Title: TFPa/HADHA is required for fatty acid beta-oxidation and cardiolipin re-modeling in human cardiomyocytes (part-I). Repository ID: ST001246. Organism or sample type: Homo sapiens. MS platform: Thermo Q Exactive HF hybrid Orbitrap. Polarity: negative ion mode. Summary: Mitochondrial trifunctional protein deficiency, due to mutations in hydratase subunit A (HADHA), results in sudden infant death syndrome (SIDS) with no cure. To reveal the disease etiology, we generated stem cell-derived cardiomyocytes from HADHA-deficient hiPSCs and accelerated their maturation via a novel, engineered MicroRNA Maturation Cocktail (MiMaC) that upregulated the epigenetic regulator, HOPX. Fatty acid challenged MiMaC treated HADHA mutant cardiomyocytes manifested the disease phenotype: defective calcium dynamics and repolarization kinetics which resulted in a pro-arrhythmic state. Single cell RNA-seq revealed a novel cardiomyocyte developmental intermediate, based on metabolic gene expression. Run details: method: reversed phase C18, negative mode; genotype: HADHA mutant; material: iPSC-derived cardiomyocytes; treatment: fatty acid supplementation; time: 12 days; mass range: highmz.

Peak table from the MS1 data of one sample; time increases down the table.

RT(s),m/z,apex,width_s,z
524,1597.957,6.9e4,5,1
524,1616.923,3.4e4,4,-
524,1680.955,3.1e4,2,-
524,1629.937,3.0e4,3,-
524,1693.956,2.9e4,2,1
524,1528.925,2.8e4,6,-
524,1548.896,2.3e4,1,-
524,1562.963,2.3e4,3,-
524,1641.944,3.4e4,1,-
524,1661.979,3.2e4,1,1
524,1656.967,3.1e4,4,-
524,1636.948,2.5e4,1,-
524,1643.936,2.5e4,2,-
524,1460.996,2.2e4,2,-
525,1611.975,9.2e4,5,-
525,1605.960,6.2e4,2,-
525,1517.958,5.7e4,4,-
525,1589.900,5.4e4,3,1
525,1566.965,3.9e4,2,-
525,1655.957,3.3e4,5,-
525,1223.912,3.2e4,2,-
525,1613.939,8.0e4,2,1
525,1427.149,5.9e4,3,-
526,1426.190,9.8e4,4,1
526,1435.994,9.4e4,2,1
526,1426.776,8.3e4,4,-
526,1578.965,7.4e4,2,-
526,1609.951,5.8e4,3,-
526,1410.985,5.5e4,2,1
526,1634.954,4.4e4,5,1
526,1470.951,1.7e5,8,-
526,1452.721,8.4e4,2,-
526,1526.906,4.5e4,2,-
526,1535.942,9.9e4,3,-
526,1458.464,7.6e4,2,2
526,1617.939,5.3e4,4,-
526,1512.963,5.3e4,6,-
526,1619.942,4.5e4,3,-
526,1610.948,4.2e4,2,-
526,1483.990,2.8e4,2,-
